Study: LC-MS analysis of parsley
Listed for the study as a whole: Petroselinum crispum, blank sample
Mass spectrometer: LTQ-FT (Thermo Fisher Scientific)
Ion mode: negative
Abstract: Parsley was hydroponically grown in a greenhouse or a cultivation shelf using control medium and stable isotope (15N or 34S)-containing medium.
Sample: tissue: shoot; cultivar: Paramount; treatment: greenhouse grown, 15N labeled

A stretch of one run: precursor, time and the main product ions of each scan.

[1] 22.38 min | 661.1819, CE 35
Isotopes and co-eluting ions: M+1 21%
411.253:6 471.281:65 495.126:5 513.195:27 567.199:14 585.260:40 601.189:12 619.088:7 629.242:100 643.217:28

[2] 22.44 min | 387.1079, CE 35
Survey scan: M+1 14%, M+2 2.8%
137.969:4 153.052:26 197.003:10 225.035:30 267.024:11 341.192:100

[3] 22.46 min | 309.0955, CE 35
129.030:100 147.031:15 180.938:6 187.073:5 257.067:38 275.098:40 291.118:30

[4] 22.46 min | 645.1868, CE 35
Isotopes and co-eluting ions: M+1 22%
381.241:5 453.306:11 513.192:41 547.264:5 567.271:22 585.234:100

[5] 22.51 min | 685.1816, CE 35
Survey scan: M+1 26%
321.017:6 345.124:5 521.154:12 539.130:6 581.212:23 625.239:14 666.569:7 667.211:100

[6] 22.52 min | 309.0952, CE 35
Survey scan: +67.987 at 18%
129.059:100 147.097:17 160.930:7 179.035:7 181.173:6 187.063:6 257.150:41 275.163:41 291.137:33

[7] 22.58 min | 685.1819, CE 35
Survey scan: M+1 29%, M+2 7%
302.985:9 321.020:4 345.228:5 362.929:4 521.211:25 539.187:10 581.217:24 625.132:23 667.209:100

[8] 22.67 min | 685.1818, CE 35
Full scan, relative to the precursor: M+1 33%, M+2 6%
303.255:6 321.008:15 521.292:22 538.951:8 581.316:19 625.210:18 667.157:100

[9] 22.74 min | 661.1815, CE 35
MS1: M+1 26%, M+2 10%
411.235:8 453.261:6 471.224:76 494.999:9 513.208:24 567.195:15 569.159:4 585.160:63 601.198:6 619.277:9 629.213:100 643.188:43

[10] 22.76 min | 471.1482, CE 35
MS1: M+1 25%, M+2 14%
219.151:6 251.014:8 263.044:4 341.176:81 387.072:48 424.993:100 453.167:6

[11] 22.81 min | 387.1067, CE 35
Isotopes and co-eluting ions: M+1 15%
152.969:28 197.087:11 225.014:35 267.053:13 341.142:100

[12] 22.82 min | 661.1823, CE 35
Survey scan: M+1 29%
435.307:6 453.089:6 471.230:73 495.177:7 513.075:11 567.085:15 585.284:41 601.138:10 611.338:5 619.370:5 629.291:100 643.137:25

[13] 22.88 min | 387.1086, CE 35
137.968:5 153.052:25 197.162:13 225.069:38 267.081:12 341.062:100

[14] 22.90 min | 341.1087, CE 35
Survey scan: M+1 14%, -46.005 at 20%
100.904:10 112.964:18 118.940:15 143.028:18 160.942:20 178.969:100 208.194:6 281.012:5 295.085:23 323.146:10

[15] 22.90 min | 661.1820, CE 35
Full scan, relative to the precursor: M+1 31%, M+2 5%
453.229:7 471.262:60 495.177:6 513.279:17 535.190:4 567.237:11 585.129:46 601.365:9 614.659:4 619.273:10 629.113:100 643.226:25

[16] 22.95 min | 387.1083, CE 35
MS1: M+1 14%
152.998:28 197.051:9 225.058:32 267.115:13 341.185:100

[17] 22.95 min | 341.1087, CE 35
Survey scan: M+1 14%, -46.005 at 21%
101.039:5 112.918:20 118.980:14 130.902:8 143.010:19 148.963:5 160.932:32 179.007:100 208.243:7 295.057:25 297.090:6 323.044:11

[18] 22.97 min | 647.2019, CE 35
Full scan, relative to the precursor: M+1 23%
245.107:5 265.075:20 283.013:4 397.358:21 415.284:38 455.320:6 494.871:5 511.178:6 555.185:10 561.396:8 569.281:10 573.318:14 587.371:88 597.307:15 600.929:4 605.344:100 615.191:48

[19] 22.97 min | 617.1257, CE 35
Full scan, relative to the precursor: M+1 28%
257.083:6 275.064:25 290.998:5 307.149:6 309.126:100 341.101:36 487.244:20 599.236:17

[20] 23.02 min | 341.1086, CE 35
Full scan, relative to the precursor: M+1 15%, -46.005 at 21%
100.935:6 113.051:18 119.017:16 125.144:4 143.081:11 149.081:5 160.978:21 178.988:100 281.024:6 295.251:34 323.128:12

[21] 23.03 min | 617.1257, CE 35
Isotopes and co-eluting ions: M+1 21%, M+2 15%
257.164:10 275.125:25 291.180:7 307.091:12 309.032:100 340.967:25 487.127:31 599.219:13

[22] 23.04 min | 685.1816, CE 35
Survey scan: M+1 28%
321.160:8 362.958:5 479.048:4 521.201:22 539.168:9 581.314:11 625.194:18 667.110:100

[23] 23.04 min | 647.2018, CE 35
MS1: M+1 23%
265.109:25 317.346:4 377.080:5 379.400:11 397.191:10 415.109:13 511.368:13 555.158:4 569.084:5 573.303:8 587.257:61 602.938:5 605.207:100 615.353:34 629.170:8

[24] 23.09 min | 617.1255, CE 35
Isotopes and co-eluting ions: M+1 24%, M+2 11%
257.144:12 275.125:36 307.158:10 309.159:100 341.014:28 487.074:28 599.166:19

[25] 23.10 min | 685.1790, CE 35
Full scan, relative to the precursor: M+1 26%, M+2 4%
303.097:5 521.038:22 539.207:5 581.274:14 625.115:19 667.071:100

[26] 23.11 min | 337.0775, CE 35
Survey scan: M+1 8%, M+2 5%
115.013:9 128.952:6 141.053:4 168.916:9 174.119:24 175.088:45 217.079:4 277.110:100 291.126:4 293.247:5 319.179:6

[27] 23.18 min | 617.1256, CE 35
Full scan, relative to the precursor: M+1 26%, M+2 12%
213.210:7 257.048:9 258.185:5 274.240:4 275.139:29 276.238:27 289.988:6 291.255:5 307.091:16 308.237:34 309.178:100 310.146:73 324.125:4 341.069:28 342.121:49 486.948:23 488.222:44 600.115:48

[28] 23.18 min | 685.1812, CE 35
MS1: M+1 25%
321.189:5 521.277:12 539.185:4 581.259:18 623.306:5 625.180:14 667.158:100

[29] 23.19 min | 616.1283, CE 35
256.254:6 257.189:9 274.158:19 275.171:32 289.995:5 291.140:8 306.131:19 307.126:22 308.151:88 309.160:100 340.109:48 341.100:24 486.171:60 487.182:25 598.220:40

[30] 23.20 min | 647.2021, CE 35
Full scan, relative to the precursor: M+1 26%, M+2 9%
265.159:10 283.237:5 397.155:21 415.125:14 467.075:6 493.210:5 498.973:7 511.292:7 555.220:20 586.091:11 587.279:100 605.305:97 614.714:5 615.331:63

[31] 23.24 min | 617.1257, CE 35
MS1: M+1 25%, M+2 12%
257.083:8 258.031:12 275.156:39 276.178:28 291.091:9 292.103:5 306.958:20 308.200:17 309.187:100 310.168:61 340.926:33 342.038:30 487.253:13 488.233:38 600.132:29

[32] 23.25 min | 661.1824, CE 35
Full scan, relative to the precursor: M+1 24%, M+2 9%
411.095:6 471.262:73 513.192:21 567.379:12 585.247:45 601.266:5 611.181:5 619.185:11 629.217:100 643.134:28

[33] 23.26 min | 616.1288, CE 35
256.098:14 257.168:20 274.145:27 275.183:32 290.214:5 291.256:6 306.082:15 308.167:85 309.203:100 340.195:71 341.129:46 486.023:62 487.013:10 598.148:33

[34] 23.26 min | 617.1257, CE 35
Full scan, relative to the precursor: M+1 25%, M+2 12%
257.165:21 275.114:47 276.059:9 277.185:8 291.054:8 307.188:13 309.060:100 310.137:20 311.145:64 341.321:12 341.948:19 342.978:61 429.276:13 471.187:21 489.166:81 543.346:9 587.071:18 601.177:36

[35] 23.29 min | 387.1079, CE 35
137.990:4 152.991:31 197.063:12 225.089:35 267.075:11 341.079:100

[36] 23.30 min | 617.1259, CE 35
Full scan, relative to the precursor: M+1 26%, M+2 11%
256.994:9 258.029:8 275.052:39 276.130:35 291.278:10 292.095:8 307.377:11 308.252:22 309.045:100 310.151:80 311.103:6 341.116:34 342.083:44 343.028:6 487.135:10 488.154:47 529.970:4 600.157:38

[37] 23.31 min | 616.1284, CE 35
256.083:15 257.137:12 274.045:37 275.199:39 289.175:4 291.153:5 306.210:20 307.030:23 308.199:100 309.162:84 339.986:36 341.035:41 486.087:64 487.164:13 598.176:30

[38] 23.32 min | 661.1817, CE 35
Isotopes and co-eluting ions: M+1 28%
453.269:6 471.151:72 494.972:7 513.249:26 567.200:9 585.269:50 601.181:6 611.311:4 619.254:12 629.191:100 643.115:28

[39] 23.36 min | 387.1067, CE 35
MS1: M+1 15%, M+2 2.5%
138.053:4 153.018:27 197.048:14 225.002:36 266.984:12 341.082:100

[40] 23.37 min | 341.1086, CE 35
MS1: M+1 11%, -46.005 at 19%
101.031:6 112.955:21 119.036:11 143.121:17 160.865:23 179.012:100 207.212:5 208.165:5 265.025:8 275.066:9 295.205:25 323.172:8

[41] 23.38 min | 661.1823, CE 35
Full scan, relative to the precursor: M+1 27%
411.209:4 453.252:7 471.254:63 495.290:4 513.235:36 567.292:11 585.300:52 601.112:8 619.104:7 629.271:100 643.299:32

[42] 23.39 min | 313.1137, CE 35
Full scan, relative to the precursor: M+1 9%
267.057:100 295.198:5

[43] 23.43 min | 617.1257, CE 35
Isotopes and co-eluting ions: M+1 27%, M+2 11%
257.087:11 275.243:32 291.094:6 307.111:15 309.160:100 341.001:42 487.143:29 599.264:14

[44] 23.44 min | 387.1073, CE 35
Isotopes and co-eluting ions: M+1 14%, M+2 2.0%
138.069:6 153.051:28 197.070:13 225.113:40 267.007:13 341.147:100

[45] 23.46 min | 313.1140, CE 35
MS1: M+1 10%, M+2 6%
267.169:100 295.180:4

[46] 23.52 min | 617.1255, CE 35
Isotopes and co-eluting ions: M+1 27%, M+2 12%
181.099:5 257.120:8 275.045:27 307.158:12 309.070:100 341.133:34 487.184:28 599.193:11

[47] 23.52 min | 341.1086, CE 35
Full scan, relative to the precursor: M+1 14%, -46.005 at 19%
112.927:19 118.983:15 131.140:5 142.986:22 160.967:26 178.996:100 207.170:6 275.174:9 295.116:32 323.141:8

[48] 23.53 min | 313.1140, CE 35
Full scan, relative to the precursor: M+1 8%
267.135:100 269.071:4 298.104:4

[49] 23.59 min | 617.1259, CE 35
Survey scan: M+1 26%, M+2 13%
257.133:9 275.108:25 291.135:7 307.168:13 309.112:100 341.087:40 487.034:34 599.065:16

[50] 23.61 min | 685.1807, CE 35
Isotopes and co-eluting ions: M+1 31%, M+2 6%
303.202:7 320.936:10 345.011:13 436.810:4 521.164:19 539.139:7 581.325:14 625.219:15 667.051:100

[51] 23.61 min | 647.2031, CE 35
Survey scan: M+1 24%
220.905:9 265.119:12 283.287:6 379.242:9 397.147:13 408.903:7 415.228:31 455.238:4 515.222:5 529.178:6 537.314:4 549.442:4 573.232:8 587.276:76 605.363:100 615.305:57 629.327:7

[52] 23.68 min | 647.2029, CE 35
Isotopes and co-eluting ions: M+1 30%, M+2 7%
265.209:15 283.316:8 397.314:17 415.314:9 457.204:6 515.402:5 529.308:6 555.190:12 587.231:78 605.247:100 615.213:51 629.270:10

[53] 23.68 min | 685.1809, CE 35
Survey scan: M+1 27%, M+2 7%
344.934:4 437.031:4 521.114:24 539.214:10 581.219:15 625.156:14 667.165:100

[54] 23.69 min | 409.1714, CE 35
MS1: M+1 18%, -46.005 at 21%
178.957:5 363.178:100 391.223:6

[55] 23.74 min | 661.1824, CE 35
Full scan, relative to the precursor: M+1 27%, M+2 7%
411.205:4 435.099:6 471.282:80 495.127:5 513.261:27 567.232:10 585.236:43 601.200:11 619.302:7 629.221:100 643.215:28

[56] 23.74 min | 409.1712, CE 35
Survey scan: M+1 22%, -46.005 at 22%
178.971:9 363.212:100

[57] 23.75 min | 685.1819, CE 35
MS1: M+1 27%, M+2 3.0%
303.084:6 521.206:14 539.011:13 581.229:11 625.252:18 667.051:100

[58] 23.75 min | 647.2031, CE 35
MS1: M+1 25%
265.113:23 283.182:8 397.169:18 415.163:21 493.083:10 529.181:5 555.029:14 573.006:9 587.178:100 605.274:91 615.206:40 629.098:10

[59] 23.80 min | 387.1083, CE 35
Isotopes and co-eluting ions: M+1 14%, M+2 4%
153.109:25 197.115:14 225.127:35 267.060:14 341.248:100

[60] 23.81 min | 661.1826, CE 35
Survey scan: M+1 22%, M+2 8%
411.424:5 453.084:8 471.187:59 495.319:7 513.240:13 567.282:12 585.253:38 601.185:5 619.264:9 629.131:100 643.256:27
